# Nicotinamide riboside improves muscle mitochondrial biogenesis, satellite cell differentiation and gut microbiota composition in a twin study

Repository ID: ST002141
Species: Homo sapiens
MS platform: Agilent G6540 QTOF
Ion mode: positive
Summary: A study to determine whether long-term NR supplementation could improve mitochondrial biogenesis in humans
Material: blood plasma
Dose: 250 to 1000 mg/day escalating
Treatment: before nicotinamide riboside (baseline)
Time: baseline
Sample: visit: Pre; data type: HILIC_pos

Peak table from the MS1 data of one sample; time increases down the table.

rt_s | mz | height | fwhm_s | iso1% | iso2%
95 | 659.507 | 3.8e2 | 6 | - | -
95 | 629.174 | 3.7e2 | 3 | - | -
95 | 464.284 | 1.4e3 | 4 | - | -
95 | 453.398 | 8.9e2 | 71 | - | -
95 | 391.341 | 7.9e2 | 12 | - | -
95 | 266.223 | 7.3e2 | 7 | - | -
95 | 299.140 | 6.7e2 | 6 | - | -
95 | 732.552 | 6.2e2 | 5 | - | -
95 | 150.127 | 6.2e2 | 5 | - | -
95 | 251.184 | 5.7e2 | 4 | - | -
95 | 193.144 | 5.4e2 | 4 | - | -
95 | 481.346 | 5.1e2 | 6 | - | -
95 | 301.116 | 4.0e2 | 5 | - | -
96 | 339.345 | 1.5e3 | 86 | - | -
96 | 522.287 | 4.2e2 | 3 | - | -
97 | 199.129 | 6.6e2 | 4 | - | -
97 | 133.075 | 6.6e2 | 5 | - | -
97 | 585.230 | 5.1e2 | 12 | - | -
97 | 283.175 | 5.1e2 | 13 | - | -
97 | 170.127 | 4.3e2 | 6 | - | -
97 | 454.374 | 4.1e2 | 6 | - | -
97 | 781.559 | 4.0e2 | 12 | - | -
97 | 491.288 | 5.9e2 | 4 | - | -
97 | 148.112 | 5.2e2 | 5 | - | -
97 | 364.142 | 4.8e2 | 16 | - | -
97 | 540.362 | 4.7e2 | 7 | - | -
98 | 466.292 | 1.0e3 | 6 | - | -
98 | 659.513 | 4.9e2 | 9 | - | -
98 | 112.050 | 1.9e3 | 3 | - | -
98 | 279.131 | 1.1e3 | 4 | - | -
98 | 292.155 | 6.0e2 | 4 | - | -
98 | 381.340 | 5.9e2 | 15 | - | -
99 | 60.055 | 7.9e2 | 2 | - | -
99 | 454.331 | 6.4e2 | 3 | - | -
99 | 136.049 | 5.8e2 | 18 | - | -
99 | 337.318 | 5.3e2 | 4 | - | -
100 | 336.313 | 1.0e3 | 6 | - | -
100 | 203.065 | 8.4e2 | 5 | - | -
100 | 488.308 | 6.9e2 | 2 | - | -
100 | 309.297 | 5.7e2 | 10 | - | -
100 | 358.094 | 5.0e2 | 14 | - | -
100 | 382.380 | 4.7e2 | 5 | - | -
100 | 153.138 | 4.2e2 | 6 | - | -
101 | 565.566 | 5.4e2 | 19 | - | -
101 | 272.236 | 5.2e2 | 6 | - | -
102 | 777.695 | 5.9e2 | 4 | - | -
102 | 176.141 | 4.9e2 | 5 | - | -
102 | 547.396 | 4.2e2 | 10 | - | -
102 | 141.102 | 4.0e2 | 24 | - | -
103 | 325.202 | 5.6e2 | 12 | - | -
103 | 203.061 | 5.4e2 | 3 | - | -
103 | 162.129 | 4.6e2 | 4 | - | -
103 | 169.134 | 3.9e2 | 5 | - | -
103 | 486.294 | 3.9e2 | 6 | - | -
103 | 302.195 | 2.2e3 | 4 | - | -
103 | 464.314 | 1.6e3 | 6 | 31 | -
103 | 245.150 | 1.6e3 | 4 | - | -
103 | 336.319 | 9.6e2 | 11 | - | -
103 | 114.090 | 9.4e2 | 13 | - | -
103 | 131.117 | 4.0e2 | 4 | - | -
103 | 462.322 | 4.0e2 | 10 | - | -
104 | 548.275 | 1.1e3 | 4 | - | -
104 | 440.278 | 9.8e2 | 4 | - | -
104 | 199.129 | 7.7e2 | 7 | - | -
104 | 528.306 | 6.4e2 | 7 | - | -
104 | 154.072 | 5.9e2 | 5 | - | -
104 | 629.502 | 4.9e2 | 6 | - | -
104 | 133.077 | 4.6e2 | 4 | - | -
104 | 924.015 | 4.0e2 | 14 | - | -
104 | 156.114 | 5.9e2 | 5 | - | -
104 | 319.284 | 4.6e2 | 4 | - | -
104 | 716.544 | 4.1e2 | 9 | - | -
104 | 334.138 | 3.8e2 | 9 | - | -
104 | 123.055 | 3.7e2 | 9 | - | -
105 | 534.314 | 8.1e2 | 9 | - | -
105 | 633.253 | 3.7e2 | 3 | - | -
106 | 524.274 | 1.0e3 | 4 | - | -
106 | 157.133 | 8.2e2 | 10 | - | -
106 | 391.283 | 6.4e2 | 20 | - | -
106 | 462.264 | 4.8e2 | 4 | - | -
106 | 226.178 | 7.1e2 | 11 | - | -
106 | 454.372 | 5.7e2 | 3 | - | -
106 | 237.233 | 5.1e2 | 32 | - | -
106 | 203.063 | 4.8e2 | 2 | - | -
106 | 256.173 | 4.3e2 | 8 | - | -
107 | 161.079 | 2.0e3 | 2 | - | -
107 | 541.448 | 7.7e2 | 9 | - | -
107 | 195.184 | 6.6e2 | 4 | - | -
107 | 703.563 | 4.6e2 | 5 | - | -
107 | 251.154 | 4.3e2 | 12 | - | -
107 | 310.136 | 4.2e2 | 6 | - | -
108 | 540.366 | 2.0e3 | 5 | - | -
108 | 482.325 | 1.6e3 | 6 | - | -
108 | 244.191 | 1.5e3 | 16 | - | -
108 | 504.306 | 7.9e2 | 5 | - | -
108 | 460.280 | 7.2e2 | 4 | - | -
108 | 228.231 | 5.4e2 | 12 | - | -
108 | 142.096 | 5.3e2 | 18 | - | -
108 | 157.170 | 5.3e2 | 16 | - | -
108 | 162.126 | 4.3e2 | 9 | - | -
